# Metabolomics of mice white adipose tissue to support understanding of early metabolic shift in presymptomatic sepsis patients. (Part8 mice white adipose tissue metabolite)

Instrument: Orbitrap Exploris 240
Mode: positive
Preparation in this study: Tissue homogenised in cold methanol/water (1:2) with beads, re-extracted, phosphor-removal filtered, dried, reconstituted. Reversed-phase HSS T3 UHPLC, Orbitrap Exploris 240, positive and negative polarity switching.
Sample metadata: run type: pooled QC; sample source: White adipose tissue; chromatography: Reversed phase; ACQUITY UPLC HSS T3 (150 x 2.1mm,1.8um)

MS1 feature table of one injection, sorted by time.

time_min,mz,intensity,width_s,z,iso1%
7.00,130.086,1.2e5,17,-,-
7.00,215.093,9.6e4,9,-,-
7.00,111.080,9.5e4,17,-,-
7.01,535.804,9.2e5,3,2,75
7.01,299.110,6.5e5,3,-,-
7.01,219.123,5.1e5,3,-,-
7.01,417.250,4.8e5,3,-,-
7.01,277.128,4.6e5,3,-,-
7.01,197.078,3.3e5,3,-,-
7.01,763.941,3.2e5,3,-,-
7.01,195.099,3.0e5,3,-,-
7.01,765.247,2.7e5,3,-,-
7.01,167.091,1.6e5,19,-,-
7.01,157.086,1.5e5,3,-,-
7.01,87.080,1.4e5,19,-,-
7.01,769.160,1.4e5,6,-,-
7.01,141.102,1.1e5,16,-,-
7.01,578.374,1.1e5,4,-,-
7.02,227.212,5.8e5,3,-,-
7.02,390.740,4.5e5,3,-,-
7.02,736.865,2.3e5,3,2,91
7.02,116.107,2.1e5,3,-,-
7.02,97.065,1.2e5,17,-,-
7.02,795.715,9.8e4,3,-,-
7.03,212.176,3.1e5,3,-,-
7.03,778.434,2.7e5,3,3,142
7.03,474.291,2.7e5,3,-,-
7.03,99.044,1.3e5,7,-,-
7.03,223.117,1.2e5,17,-,-
7.04,445.288,8.7e5,3,2,41
7.04,277.158,7.9e5,3,-,-
7.04,376.225,3.8e5,6,-,-
7.04,111.117,3.0e5,3,-,-
7.04,141.091,2.8e5,7,-,-
7.04,276.126,2.4e5,3,-,-
7.04,69.070,2.4e5,3,-,-
7.04,725.078,1.4e5,3,3,160
7.04,249.170,1.1e5,3,-,-
7.04,181.084,1.0e5,5,-,-
7.04,231.159,1.0e5,3,-,-
7.05,203.121,6.3e5,3,-,-
7.05,364.233,5.1e5,2,-,-
7.05,617.328,4.5e5,3,2,71
7.05,480.251,3.4e5,3,-,-
7.05,213.110,2.8e5,3,-,-
7.05,158.118,2.4e5,4,-,-
7.05,708.619,2.3e5,3,-,-
7.05,225.110,1.2e5,15,-,-
7.05,159.102,7.7e4,3,-,-
7.07,467.302,9.2e5,3,2,42
7.07,378.239,3.6e5,3,-,-
7.07,453.344,3.4e5,3,-,-
7.07,709.373,1.8e5,5,-,-
7.07,581.320,1.7e5,3,-,-
7.07,201.112,1.3e5,5,-,-
7.07,221.138,1.0e5,3,-,-
7.08,325.222,5.2e5,5,-,-
7.08,165.091,1.8e5,18,-,-
7.08,347.204,1.4e5,3,-,-
7.08,342.250,8.7e4,4,-,-
7.09,489.315,8.2e5,3,2,49
7.09,605.363,3.7e5,3,-,-
7.09,506.830,3.0e5,3,-,-
7.09,605.112,3.0e5,3,2,75
7.09,540.805,2.9e5,3,-,-
7.09,769.151,2.4e5,3,-,-
7.09,770.427,2.0e5,3,-,-
7.09,756.424,1.8e5,5,-,-
7.09,769.061,1.8e5,3,-,-
7.09,769.335,1.6e5,3,1,76
7.09,143.107,1.5e5,17,-,-
7.09,770.701,1.4e5,4,-,-
7.09,845.766,1.3e5,3,2,157
7.09,769.430,1.3e5,3,-,-
7.09,819.149,1.2e5,3,-,-
7.09,856.453,1.1e5,3,-,-
7.09,705.389,8.5e4,4,-,-
7.09,278.888,8.5e4,4,-,-
7.10,88.022,5.6e5,3,-,-
7.10,827.433,4.5e5,3,-,-
7.10,263.149,3.3e5,3,-,-
7.10,281.184,2.3e5,3,-,-
7.10,846.064,2.2e5,4,-,-
7.10,845.967,2.1e5,4,-,-
7.10,449.276,2.1e5,5,-,-
7.10,845.868,1.7e5,5,2,69
7.10,86.096,1.3e5,6,-,-
7.10,146.118,1.2e5,13,-,-
7.10,846.466,9.6e4,5,-,-
7.10,199.133,9.2e4,13,-,-
7.11,511.328,7.8e5,3,2,42
7.11,285.131,4.5e5,3,-,-
7.11,245.138,4.4e5,3,-,-
7.11,819.964,2.7e5,3,2,70
7.11,670.581,2.1e5,3,-,-
7.11,670.380,2.0e5,3,-,-
7.11,820.213,2.0e5,3,-,-
7.11,656.373,1.9e5,3,-,-
7.11,656.171,1.9e5,4,-,-
7.11,207.099,1.8e5,5,-,-
7.11,670.781,1.7e5,4,-,-
7.11,777.019,1.5e5,3,-,-
7.11,838.226,1.4e5,3,-,-
7.11,386.275,1.3e5,5,-,-
7.11,620.343,1.2e5,3,-,-
7.11,837.471,1.2e5,3,-,-
7.11,721.424,9.8e4,3,-,-
7.11,121.101,9.4e4,4,-,-
7.12,481.400,4.6e5,3,-,-
7.12,184.133,2.8e5,5,-,-
7.12,306.155,2.4e5,3,-,-
7.12,698.906,2.0e5,3,-,-
7.12,343.136,2.0e5,3,-,-
7.12,769.607,9.8e4,3,-,-
7.13,533.341,6.9e5,3,2,52
7.13,280.238,4.9e5,3,-,-
7.13,301.162,4.6e5,3,-,-
7.13,845.918,4.2e5,3,2,77
7.13,564.281,2.7e5,3,3,122
7.13,149.096,1.3e5,6,-,-
7.14,219.138,8.7e5,3,-,-
7.14,555.354,7.0e5,3,2,48
7.14,229.143,5.8e5,4,-,-
7.14,366.176,5.0e5,3,-,-
7.14,373.090,4.3e5,3,-,-
7.14,335.134,4.3e5,4,-,-
7.14,269.136,2.2e5,4,-,-
7.14,807.204,1.9e5,3,-,-
7.14,128.107,1.9e5,5,-,-
7.14,757.063,1.6e5,3,-,-
7.14,821.961,1.6e5,3,-,-
7.14,831.967,1.4e5,3,-,-
7.14,322.915,1.1e5,19,-,-
7.14,227.175,1.0e5,11,-,-
7.14,119.959,1.0e5,19,-,-
7.14,249.110,9.8e4,3,-,-
7.14,246.170,9.7e4,5,-,-
7.14,287.148,9.2e4,13,-,-
7.14,239.127,8.0e4,11,-,-
7.14,131.961,7.8e4,13,-,-
7.16,229.227,8.6e5,3,-,-
7.16,840.067,3.7e5,3,-,-
7.16,756.877,3.4e5,3,-,-
7.16,241.141,3.4e5,4,-,-
7.16,186.149,2.3e5,4,-,-
7.16,168.138,2.0e5,5,-,-
7.16,187.132,1.4e5,5,-,-
7.16,119.085,1.0e5,11,-,-
7.16,128.071,7.6e4,13,-,-
7.17,577.367,5.8e5,3,2,57
7.17,819.265,4.3e5,3,-,-
7.17,107.085,4.2e5,6,-,-
7.17,223.130,3.8e5,5,-,-
7.17,358.270,3.2e5,7,-,-
7.17,757.129,3.0e5,3,-,-
7.17,299.149,2.7e5,3,-,-
7.17,149.023,2.1e5,4,-,-
7.17,137.096,1.8e5,7,-,-
7.17,135.080,1.5e5,3,-,-
7.17,113.096,1.5e5,5,-,-
7.17,85.065,8.5e4,12,-,-
7.17,102.091,7.9e4,12,-,-
7.17,155.154,7.7e4,13,-,-
7.18,599.380,5.1e5,3,2,59
7.18,647.848,3.0e5,3,-,-
7.18,378.239,2.6e5,3,-,-
7.18,163.075,2.2e5,4,-,-
7.18,81.070,1.8e5,6,-,-
7.18,236.907,1.7e5,19,-,-
7.19,392.254,4.9e5,5,1,25
7.19,842.970,4.7e5,3,2,59
7.19,843.220,4.5e5,3,-,-
7.19,542.811,4.5e5,3,2,65
7.19,842.720,2.5e5,3,1,47
7.19,414.236,1.2e5,6,-,-
7.19,255.122,9.3e4,4,-,-
7.19,474.328,8.2e4,3,-,-
7.20,621.393,4.1e5,3,2,59
7.20,228.149,3.4e5,2,-,-
7.20,197.117,1.2e5,14,-,-
7.20,99.080,9.9e4,6,-,-
7.20,279.159,8.4e4,4,-,-
7.20,69.070,7.9e4,5,-,-
7.20,290.160,7.9e4,3,-,-
7.20,144.065,7.8e4,5,-,-
7.21,273.167,5.0e5,4,-,-
7.21,756.629,4.2e5,3,-,-
7.21,756.429,4.1e5,3,-,-
7.21,643.406,3.0e5,3,2,61
7.21,117.091,2.9e5,5,-,-
7.21,207.159,2.6e5,5,-,-
7.21,630.692,2.4e5,3,-,-
7.21,215.128,1.4e5,7,-,-
7.21,139.112,1.3e5,15,-,-
7.21,175.133,1.3e5,5,-,-
7.21,121.101,1.1e5,7,-,-
7.21,180.102,1.0e5,4,-,-
7.21,159.982,9.6e4,13,-,-
7.21,193.143,8.1e4,3,-,-
7.21,233.175,7.9e4,4,-,-
